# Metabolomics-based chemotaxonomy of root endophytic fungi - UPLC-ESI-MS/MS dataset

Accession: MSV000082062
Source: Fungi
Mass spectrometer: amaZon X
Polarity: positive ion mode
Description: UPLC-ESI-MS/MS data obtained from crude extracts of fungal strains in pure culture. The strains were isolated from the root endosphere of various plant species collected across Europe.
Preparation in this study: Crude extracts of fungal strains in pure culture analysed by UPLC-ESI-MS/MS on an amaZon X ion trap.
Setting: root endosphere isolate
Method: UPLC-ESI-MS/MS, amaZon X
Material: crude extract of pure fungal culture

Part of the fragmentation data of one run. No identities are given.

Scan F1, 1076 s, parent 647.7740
moz = { 235.011, 273.047, 291.106, 329.183, 347.173, 348.105, 385.197, 386.188, 441.238, 442.267, 535.376, 591.294, 592.322, 628.451 };
rel_int = { 0.078, 0.057, 0.090, 0.136, 0.164, 0.043, 0.282, 0.115, 1.000, 0.236, 0.047, 0.482, 0.115, 0.045 };

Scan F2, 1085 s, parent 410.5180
moz = { 134.121, 162.037, 190.061, 283.166, 284.147, 288.999, 391.338 };
rel_int = { 0.099, 0.220, 0.595, 1.000, 0.134, 0.250, 0.056 };

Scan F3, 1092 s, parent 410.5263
moz = { 134.079, 162.089, 163.128, 190.068, 191.062, 283.170, 284.201, 288.989, 382.966, 383.439, 384.074 };
rel_int = { 0.058, 0.347, 0.053, 0.676, 0.077, 1.000, 0.244, 0.220, 0.123, 0.041, 0.059 };

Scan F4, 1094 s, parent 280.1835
moz = { 107.065, 153.108, 154.021, 180.074, 181.078, 181.973, 189.017, 198.086, 205.112, 218.232, 219.930, 235.068, 243.229, 245.096, 245.294, 248.064, 252.067, 257.917, 259.955, 275.948, 276.937, 277.942 };
rel_int = { 0.124, 0.080, 0.095, 1.000, 0.119, 0.149, 0.119, 0.084, 0.170, 0.090, 0.083, 0.087, 0.101, 0.164, 0.074, 0.087, 0.305, 0.230, 0.119, 0.450, 0.080, 0.090 };

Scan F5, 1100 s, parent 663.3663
moz = { 336.140, 495.244, 496.216, 549.231, 551.284, 552.259, 607.300, 608.287, 647.318, 648.274, 661.276 };
rel_int = { 0.065, 0.136, 0.051, 0.113, 0.703, 0.187, 1.000, 0.360, 0.172, 0.061, 0.070 };

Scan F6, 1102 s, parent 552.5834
moz = { 359.902, 361.908, 362.913, 455.250, 471.687, 472.680, 473.986, 489.459, 490.449, 490.801, 491.079, 491.579, 492.122, 492.556, 493.046, 494.274, 494.910, 509.164, 522.607, 523.182, 523.405, 523.849 };
rel_int = { 0.128, 1.000, 0.231, 0.086, 0.119, 0.083, 0.063, 0.063, 0.110, 0.070, 0.079, 0.167, 0.113, 0.150, 0.081, 0.062, 0.085, 0.064, 0.071, 0.128, 0.087, 0.101 };

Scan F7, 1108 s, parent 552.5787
moz = { 359.924, 361.885, 362.891, 455.214, 471.262, 472.319, 472.737, 473.553, 473.937, 474.482, 490.283, 491.137, 491.460, 491.866, 492.435, 492.783, 494.914, 495.348, 495.931, 522.696, 523.259, 523.669 };
rel_int = { 0.170, 1.000, 0.118, 0.108, 0.056, 0.080, 0.087, 0.074, 0.065, 0.055, 0.081, 0.153, 0.133, 0.159, 0.216, 0.100, 0.073, 0.062, 0.055, 0.082, 0.103, 0.153 };

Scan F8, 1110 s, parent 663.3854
moz = { 336.193, 495.211, 496.246, 549.191, 551.275, 552.254, 607.307, 608.289, 647.329, 648.335, 649.427 };
rel_int = { 0.067, 0.119, 0.045, 0.090, 0.550, 0.227, 1.000, 0.360, 0.155, 0.049, 0.042 };

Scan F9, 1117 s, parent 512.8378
moz = { 384.944, 414.207, 435.174, 455.195, 471.655, 473.796, 486.359, 487.215, 487.503, 487.916, 489.509, 490.857, 491.572, 492.020, 492.775, 493.321, 494.582, 495.038, 503.516, 505.207, 505.812, 506.918 };
rel_int = { 0.674, 0.463, 0.659, 0.619, 0.531, 0.420, 0.521, 0.422, 0.604, 0.478, 0.449, 0.666, 0.597, 0.565, 1.000, 0.930, 0.638, 0.504, 0.580, 0.896, 0.454, 0.641 };

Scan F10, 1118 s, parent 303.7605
moz = { 236.789, 244.953, 257.076, 271.030, 275.954, 277.029, 277.865, 278.776, 279.945, 280.786, 281.757, 282.057, 285.207, 299.826 };
rel_int = { 0.041, 0.070, 0.043, 0.043, 0.095, 0.074, 0.060, 0.102, 0.072, 1.000, 0.160, 0.050, 0.070, 0.045 };

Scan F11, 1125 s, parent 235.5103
moz = { 121.121, 135.908, 145.000, 157.938, 165.090, 170.931, 175.090, 175.975, 188.924, 189.912, 191.109, 192.020, 193.028, 203.909, 207.020, 211.889, 215.993, 217.032, 217.990, 218.926, 220.091, 225.180 };
rel_int = { 0.144, 0.168, 0.234, 0.188, 0.246, 0.096, 0.093, 0.136, 0.333, 0.516, 0.916, 0.305, 0.344, 0.142, 1.000, 0.112, 0.165, 0.620, 0.444, 0.128, 0.402, 0.145 };

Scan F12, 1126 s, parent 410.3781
moz = { 134.085, 162.094, 163.057, 190.100, 191.062, 283.156, 284.104, 289.111, 290.058, 318.744, 336.138, 381.072, 383.005, 383.697, 383.965, 385.179, 386.832, 387.413, 387.724, 388.233, 389.330, 391.265 };
rel_int = { 0.072, 0.303, 0.068, 0.746, 0.068, 1.000, 0.165, 0.245, 0.062, 0.069, 0.073, 0.049, 0.276, 0.062, 0.074, 0.118, 0.089, 0.056, 0.090, 0.094, 0.051, 0.048 };

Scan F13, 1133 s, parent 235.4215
moz = { 135.839, 145.027, 158.037, 159.046, 162.053, 165.026, 170.979, 173.106, 175.962, 188.010, 189.096, 189.951, 191.029, 193.025, 193.979, 203.956, 205.967, 207.035, 212.088, 217.072, 217.963, 220.024 };
rel_int = { 0.124, 0.188, 0.209, 0.123, 0.129, 0.267, 0.161, 0.188, 0.189, 0.120, 0.345, 0.689, 0.849, 0.222, 0.404, 0.220, 0.138, 1.000, 0.110, 0.607, 0.259, 0.372 };

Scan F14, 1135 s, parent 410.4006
moz = { 134.110, 162.072, 163.099, 190.042, 191.011, 283.149, 284.149, 288.306, 288.817, 289.081, 336.114, 383.006, 383.757, 384.049, 384.724, 386.137, 387.326, 388.088, 388.443, 388.931, 389.422, 391.970 };
rel_int = { 0.067, 0.342, 0.048, 0.735, 0.081, 1.000, 0.292, 0.052, 0.131, 0.198, 0.072, 0.237, 0.108, 0.053, 0.073, 0.049, 0.056, 0.051, 0.049, 0.042, 0.065, 0.052 };

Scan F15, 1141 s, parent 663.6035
moz = { 495.236, 496.240, 549.301, 551.283, 552.269, 553.268, 607.281, 607.413, 608.261, 609.322, 647.352 };
rel_int = { 0.142, 0.042, 0.080, 0.695, 0.242, 0.043, 1.000, 0.109, 0.458, 0.043, 0.124 };

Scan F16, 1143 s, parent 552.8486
moz = { 328.928, 361.744, 425.960, 474.241, 477.498, 478.963, 486.865, 491.075, 492.385, 493.366, 494.178, 495.710, 496.710, 520.710, 522.428, 524.240, 529.711, 531.468, 536.522, 541.118, 544.210, 549.279 };
rel_int = { 0.399, 0.754, 0.466, 0.410, 0.954, 0.309, 0.911, 0.600, 0.532, 0.372, 0.699, 0.296, 0.390, 0.522, 0.544, 0.318, 1.000, 0.605, 0.460, 0.512, 0.406, 0.409 };

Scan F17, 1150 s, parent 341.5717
moz = { 111.127, 137.116, 145.190, 179.066, 187.090, 193.138, 209.244, 226.178, 233.147, 249.273, 251.179, 266.808, 267.081, 273.241, 285.249, 286.179, 293.911, 295.772, 304.866, 314.982, 323.272, 328.914 };
rel_int = { 0.455, 0.292, 0.240, 0.172, 0.357, 0.194, 0.246, 0.176, 0.184, 0.308, 0.197, 0.427, 0.229, 0.183, 1.000, 0.184, 0.333, 0.170, 0.308, 0.185, 0.245, 0.167 };

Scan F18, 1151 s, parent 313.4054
moz = { 103.058, 109.148, 123.043, 130.147, 136.060, 143.053, 149.116, 159.077, 179.992, 221.264, 223.209, 239.141, 240.240, 257.094, 257.289, 258.234, 268.965, 272.749, 292.992, 294.147, 295.189, 297.811 };
rel_int = { 0.228, 1.000, 0.286, 0.209, 0.173, 0.200, 0.188, 0.390, 0.361, 0.234, 0.460, 0.628, 0.193, 0.644, 0.437, 0.374, 0.236, 0.194, 0.173, 0.221, 0.470, 0.249 };

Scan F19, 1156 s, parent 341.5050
moz = { 103.093, 109.115, 116.944, 123.138, 131.084, 150.029, 153.147, 158.991, 165.026, 177.053, 201.084, 261.085, 267.085, 267.311, 285.252, 286.111, 286.296, 300.993, 318.741, 323.253, 323.772, 325.053 };
rel_int = { 0.306, 0.973, 0.319, 0.807, 0.440, 0.219, 0.275, 0.226, 0.330, 0.257, 0.318, 0.270, 0.287, 0.505, 1.000, 0.338, 0.296, 0.241, 0.321, 0.488, 0.276, 0.463 };

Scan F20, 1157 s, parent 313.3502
moz = { 103.105, 109.132, 111.137, 123.133, 125.073, 137.099, 158.147, 201.209, 212.147, 219.178, 239.258, 257.183, 258.185, 275.772, 277.109, 284.987, 285.247, 292.741, 294.003, 295.209, 302.928, 310.086 };
rel_int = { 0.158, 1.000, 0.189, 0.556, 0.171, 0.206, 0.251, 0.159, 0.121, 0.119, 0.113, 0.396, 0.292, 0.208, 0.214, 0.140, 0.123, 0.190, 0.121, 0.237, 0.145, 0.186 };

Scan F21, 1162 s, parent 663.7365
moz = { 495.202, 551.291, 552.242, 553.338, 607.301, 608.250, 609.308 };
rel_int = { 0.109, 0.493, 0.237, 0.043, 1.000, 0.284, 0.064 };

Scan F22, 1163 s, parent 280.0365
moz = { 143.003, 152.084, 153.018, 169.147, 180.091, 180.991, 182.037, 205.122, 207.178, 219.002, 219.182, 220.066, 230.997, 236.213, 245.241, 248.925, 258.179, 260.055, 262.173, 263.267, 264.216, 276.959 };
rel_int = { 0.081, 0.101, 0.145, 0.096, 1.000, 0.079, 0.094, 0.654, 0.121, 0.111, 0.160, 0.260, 0.160, 0.075, 0.082, 0.157, 0.122, 0.101, 0.123, 0.133, 0.114, 0.088 };
